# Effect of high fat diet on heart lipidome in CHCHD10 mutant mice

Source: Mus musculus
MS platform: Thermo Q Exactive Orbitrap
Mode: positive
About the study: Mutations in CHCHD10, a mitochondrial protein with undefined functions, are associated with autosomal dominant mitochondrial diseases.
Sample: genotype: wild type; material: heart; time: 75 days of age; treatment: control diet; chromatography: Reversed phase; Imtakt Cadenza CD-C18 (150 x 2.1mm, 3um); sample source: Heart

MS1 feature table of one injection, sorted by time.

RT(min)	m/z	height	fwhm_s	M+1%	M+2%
20.25	643.529	4.8e6	11	46	11
20.25	589.480	3.0e6	12	38	12
20.25	794.643	2.7e6	12	-	-
20.25	756.632	2.5e6	11	49	17
20.25	285.242	7.8e5	9	28	-
20.25	361.273	4.8e5	8	-	-
20.25	314.277	4.3e5	9	-	-
20.25	567.498	4.3e5	11	-	-
20.25	880.612	3.6e5	11	67	-
20.27	549.487	2.5e6	11	37	-
20.27	605.454	1.1e6	13	31	-
20.27	625.519	9.6e5	9	49	-
20.27	853.646	6.3e5	12	-	-
20.27	563.551	3.6e5	16	-	-
20.29	852.586	1.1e6	9	52	30
20.29	870.621	4.2e5	9	-	-
20.31	736.587	4.8e6	13	51	15
20.31	669.544	2.7e6	18	45	12
20.31	1171.755	1.9e6	11	61	32
20.31	697.365	1.8e6	9	30	-
20.31	825.687	9.9e5	9	56	-
20.31	387.289	7.2e5	11	29	-
20.31	922.290	6.6e5	8	-	-
20.31	923.291	6.3e5	8	63	50
20.31	651.534	4.2e5	20	-	-
20.31	757.592	3.9e5	9	-	-
20.31	718.294	2.7e5	7	-	-
20.33	719.561	2.7e5	6	-	-
20.35	311.257	1.4e6	12	22	-
20.35	741.543	8.9e5	18	-	-
20.35	757.517	3.4e5	15	-	-
20.35	392.288	2.7e5	34	-	-
20.37	850.667	3.2e6	13	50	14
20.37	916.678	2.8e6	8	62	23
20.37	876.683	9.2e5	11	72	-
20.37	905.709	3.5e5	12	72	-
20.37	894.685	2.7e5	7	-	-
20.37	664.573	2.7e5	6	-	-
20.39	848.553	1.4e6	12	48	-
20.39	842.544	1.3e6	9	61	20
20.39	854.661	6.8e5	20	-	-
20.39	742.574	6.6e5	11	40	-
20.39	627.534	5.2e5	12	36	-
20.39	570.527	3.0e5	7	52	-
20.41	821.650	4.0e6	11	49	15
20.41	818.542	6.7e5	7	50	-
20.41	791.540	3.3e5	16	-	-
20.43	770.603	1.5e6	11	42	-
20.43	734.521	3.5e5	8	53	-
20.43	646.525	2.6e5	5	-	-
20.45	890.663	2.7e6	11	60	-
20.45	610.588	1.6e6	8	38	24
20.45	624.604	9.1e5	9	45	-
20.45	672.556	5.6e5	9	47	-
20.45	797.623	3.7e5	7	-	-
20.47	1181.039	3.9e6	7	86	37
20.47	604.506	3.3e6	8	37	8
20.47	667.670	1.6e6	9	43	15
20.47	653.654	1.6e6	9	46	-
20.47	1132.093	7.9e5	6	73	38
20.47	698.569	5.1e5	9	54	-
20.47	639.637	4.8e5	7	-	-
20.47	848.614	3.7e5	11	-	-
20.49	1154.075	3.5e6	8	83	35
20.49	713.590	3.0e6	18	-	-
20.49	593.514	1.8e6	9	47	-
20.49	530.529	1.3e6	9	36	-
20.49	700.473	5.5e5	8	38	-
20.49	264.268	3.9e5	12	-	-
20.51	550.628	7.1e5	57	-	-
20.51	652.586	5.1e5	9	55	-
20.51	695.560	4.6e5	16	-	-
20.51	263.237	3.9e5	9	-	-
20.51	684.578	3.2e5	22	59	-
20.51	661.951	2.7e5	26	-	-
20.53	822.600	5.2e6	8	45	-
20.53	844.581	8.8e5	9	63	23
20.53	598.576	6.4e5	9	47	99
20.53	972.735	6.0e5	12	-	-
20.55	664.588	3.7e6	9	59	12
20.55	678.603	1.7e6	9	50	10
20.55	718.546	1.1e6	16	-	-
20.55	726.489	1.0e6	9	49	-
20.55	808.656	7.2e5	9	-	-
20.55	994.716	5.4e5	13	66	-
20.55	692.617	5.1e5	9	55	-
20.55	652.670	4.3e5	7	-	-
20.55	553.390	3.7e5	15	-	-
20.55	699.471	3.7e5	7	-	-
20.55	962.785	3.5e5	7	68	-
20.55	674.571	3.1e5	16	55	-
20.55	720.649	2.8e5	7	-	-
20.57	1180.091	1.5e6	8	85	41
20.57	618.581	9.4e5	9	46	-
20.57	829.589	9.1e5	16	-	-
20.57	709.501	8.8e5	14	-	-
20.57	715.586	5.4e5	15	-	-
20.57	1158.110	4.2e5	6	50	-
20.57	703.481	3.8e5	7	-	-
20.57	741.597	2.6e5	6	-	-
